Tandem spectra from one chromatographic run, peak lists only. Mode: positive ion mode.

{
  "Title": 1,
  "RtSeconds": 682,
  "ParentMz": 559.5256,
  "mz_values": [123.0421, 159.9666, 179.1059, 216.9254, 237.1090, 251.1186, 406.1385, 461.3827, 557.4172, 557.4794],
  "intensity_values": [100, 34, 36, 36, 49, 48, 34, 32, 31, 40]
}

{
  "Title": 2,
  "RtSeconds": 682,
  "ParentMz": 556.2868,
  "mz_values": [80.9467, 132.9919, 158.9590, 181.0828, 209.0766, 231.0965, 249.1530, 327.1542, 497.2568, 553.2652, 554.2953],
  "intensity_values": [40, 29, 38, 100, 33, 25, 25, 27, 28, 50, 42]
}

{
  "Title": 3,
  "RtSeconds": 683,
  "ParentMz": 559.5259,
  "mz_values": [123.0416, 175.0340, 209.1245, 223.0916, 255.1218, 277.1389, 483.2625, 557.3939],
  "intensity_values": [58, 100, 63, 55, 52, 55, 55, 72]
}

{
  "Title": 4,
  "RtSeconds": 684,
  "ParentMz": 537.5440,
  "mz_values": [80.9491, 90.9746, 123.0401, 169.0485, 177.0945, 181.0466, 188.0760, 281.2959, 282.2789, 283.2810, 284.2889, 295.1601, 299.3066, 300.3081, 335.1760, 381.1894, 481.2731],
  "intensity_values": [4, 7, 5, 4, 4, 4, 3, 17, 100, 28, 4, 4, 34, 8, 4, 3, 3]
}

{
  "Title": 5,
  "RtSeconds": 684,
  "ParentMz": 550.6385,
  "mz_values": [80.9485, 139.0690, 183.0601, 209.0740, 221.0764, 223.0918, 237.1110, 282.2878, 298.3517, 355.0716, 463.2602, 483.2594, 547.3381],
  "intensity_values": [81, 54, 63, 60, 63, 67, 62, 54, 73, 59, 54, 53, 100]
}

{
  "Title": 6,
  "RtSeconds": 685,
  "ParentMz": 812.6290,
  "mz_values": [86.0969, 99.0821, 144.9944, 146.9832, 181.0841, 184.0737, 185.0732, 221.1046, 226.9558, 237.1067, 277.1373, 405.2082, 603.5184, 625.5107, 626.5188, 629.5662, 750.5161, 751.5074, 769.0743, 808.5887, 809.6031, 810.5883],
  "intensity_values": [5, 3, 3, 8, 3, 100, 10, 4, 3, 6, 3, 3, 4, 6, 4, 3, 6, 5, 3, 9, 7, 3]
}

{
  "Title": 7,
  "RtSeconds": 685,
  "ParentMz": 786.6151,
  "mz_values": [107.9664, 124.0891, 124.9956, 184.0727, 185.0760, 226.9500, 251.1270, 345.1636, 607.3909, 727.6519, 784.1656],
  "intensity_values": [4, 25, 4, 100, 7, 5, 4, 5, 5, 4, 4]
}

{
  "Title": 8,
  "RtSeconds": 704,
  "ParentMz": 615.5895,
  "mz_values": [90.9758, 118.9714, 226.9624, 237.1076, 243.9438, 275.1231, 293.1290, 613.3140, 615.5831],
  "intensity_values": [9, 9, 5, 7, 5, 6, 5, 13, 100]
}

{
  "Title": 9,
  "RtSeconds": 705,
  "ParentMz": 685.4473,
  "mz_values": [90.9778, 159.0434, 181.0821, 237.1063, 243.9428, 265.1059, 335.1524, 339.1760, 381.1879, 415.2905, 683.3641],
  "intensity_values": [48, 45, 60, 48, 100, 47, 52, 48, 47, 44, 49]
}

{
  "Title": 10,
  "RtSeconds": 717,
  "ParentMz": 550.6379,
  "mz_values": [137.0539, 148.9818, 175.0098, 193.0834, 226.9522, 237.1068, 251.0884, 278.1531, 298.3419, 363.1733, 414.9677],
  "intensity_values": [74, 67, 66, 97, 100, 64, 61, 74, 59, 63, 63]
}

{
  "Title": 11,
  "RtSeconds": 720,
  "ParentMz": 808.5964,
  "mz_values": [146.9834, 184.0735, 216.9266, 226.9515, 243.9362, 289.2044, 308.1595, 358.2291, 378.2607, 603.5419, 604.5542, 625.5234, 626.5068, 749.5135, 750.5043, 750.5334, 751.5145],
  "intensity_values": [20, 100, 4, 5, 4, 3, 2, 3, 3, 4, 4, 14, 5, 21, 7, 6, 6]
}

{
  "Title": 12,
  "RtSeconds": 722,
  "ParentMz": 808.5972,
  "mz_values": [86.0985, 146.9819, 184.0735, 185.0777, 226.9514, 603.5408, 625.5140, 626.5222, 627.5230, 749.5118, 750.5093, 751.5171],
  "intensity_values": [3, 15, 100, 3, 3, 3, 12, 7, 3, 19, 7, 4]
}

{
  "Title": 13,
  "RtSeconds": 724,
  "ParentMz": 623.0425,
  "mz_values": [158.9596, 216.9229, 218.9171, 226.9510, 311.9534, 331.9555, 351.9645, 353.9616, 367.1752, 393.9711, 395.9665, 396.9450, 413.9805, 455.9902, 457.9961, 475.9926, 476.9913, 477.9842, 540.0048, 541.0129, 558.0142, 621.3553],
  "intensity_values": [7, 7, 6, 13, 6, 11, 10, 9, 8, 23, 7, 7, 16, 13, 10, 18, 7, 24, 100, 14, 29, 7]
}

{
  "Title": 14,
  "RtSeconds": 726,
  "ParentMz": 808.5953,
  "mz_values": [86.0962, 146.9827, 184.0733, 185.0748, 603.5370, 625.5173, 626.5237, 748.5594, 749.5101, 750.5125, 750.5732, 751.5221, 808.5843],
  "intensity_values": [3, 9, 100, 2, 2, 8, 2, 3, 9, 3, 3, 2, 17]
}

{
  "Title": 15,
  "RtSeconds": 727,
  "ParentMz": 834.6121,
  "mz_values": [86.0969, 146.9816, 184.0738, 226.9513, 362.9260, 430.9113, 491.2570, 498.8993, 629.5491, 630.5561, 651.5339, 652.5367, 652.5980, 653.5427, 653.6053, 654.6156, 775.5229, 776.5292, 776.5926, 777.5336, 777.5995, 778.6047],
  "intensity_values": [23, 55, 18, 28, 15, 15, 7, 7, 16, 7, 88, 37, 28, 10, 13, 13, 100, 58, 48, 16, 28, 21]
}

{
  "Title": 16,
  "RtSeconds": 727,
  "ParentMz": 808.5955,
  "mz_values": [86.0960, 146.9814, 184.0734, 185.0764, 226.9490, 603.5359, 624.5697, 625.5161, 626.5222, 626.5831, 748.5668, 749.5082, 750.5128, 750.5803, 751.5204, 751.5787, 808.5842],
  "intensity_values": [4, 13, 100, 4, 4, 4, 3, 13, 5, 3, 6, 17, 7, 5, 3, 2, 28]
}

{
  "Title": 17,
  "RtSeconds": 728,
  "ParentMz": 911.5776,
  "mz_values": [90.9771, 158.9653, 226.9505, 283.0198, 284.0206, 336.9279, 362.9251, 430.9135, 431.9189, 472.8906, 498.8965, 499.9035, 629.5520, 651.5323, 652.5371, 655.5652, 781.6213, 808.5744, 907.5391, 908.5247, 908.5549, 909.5438],
  "intensity_values": [4, 4, 25, 100, 7, 6, 5, 14, 5, 4, 6, 4, 11, 10, 6, 5, 6, 6, 5, 4, 5, 18]
}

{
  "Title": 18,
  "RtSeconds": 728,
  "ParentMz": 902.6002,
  "mz_values": [86.0963, 146.9828, 158.9626, 226.9514, 294.9387, 362.9254, 430.9133, 498.9026, 566.8914, 634.8806, 651.5416, 652.5885, 775.5242, 776.5943, 777.6060, 834.5988, 835.6038, 835.6724, 836.6064, 836.6641, 837.6849, 902.5938],
  "intensity_values": [6, 6, 6, 25, 4, 17, 27, 19, 8, 8, 6, 5, 13, 10, 6, 100, 39, 32, 16, 11, 16, 7]
}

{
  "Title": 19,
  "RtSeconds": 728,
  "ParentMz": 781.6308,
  "mz_values": [86.0949, 104.1081, 146.9825, 158.9647, 184.0731, 226.9520, 336.9294, 362.9249, 378.9167, 598.5560, 599.4983, 599.5528, 721.4921, 722.5544, 723.4906, 723.5472, 724.5461],
  "intensity_values": [3, 2, 6, 3, 100, 9, 3, 3, 3, 16, 4, 4, 3, 21, 3, 10, 3]
}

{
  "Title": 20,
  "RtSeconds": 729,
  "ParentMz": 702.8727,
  "mz_values": [90.9762, 158.9626, 226.9514, 227.9562, 294.9380, 362.9269, 430.9126],
  "intensity_values": [6, 15, 100, 5, 8, 22, 15]
}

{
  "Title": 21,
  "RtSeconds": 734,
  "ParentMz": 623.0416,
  "mz_values": [125.9915, 214.9178, 232.9286, 289.9423, 331.9535, 333.9460, 351.9596, 353.9544, 393.9682, 413.9761, 415.9728, 455.9848, 457.9858, 475.9949, 477.9887, 478.9818, 540.0051, 541.0129, 558.0157],
  "intensity_values": [4, 6, 4, 6, 6, 4, 5, 5, 14, 8, 10, 15, 7, 19, 34, 5, 100, 7, 26]
}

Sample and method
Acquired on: maXis
Study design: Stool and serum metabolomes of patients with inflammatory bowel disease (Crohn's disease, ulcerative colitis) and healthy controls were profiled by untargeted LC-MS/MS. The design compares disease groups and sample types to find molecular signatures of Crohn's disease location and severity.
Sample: run type: blank
Dataset: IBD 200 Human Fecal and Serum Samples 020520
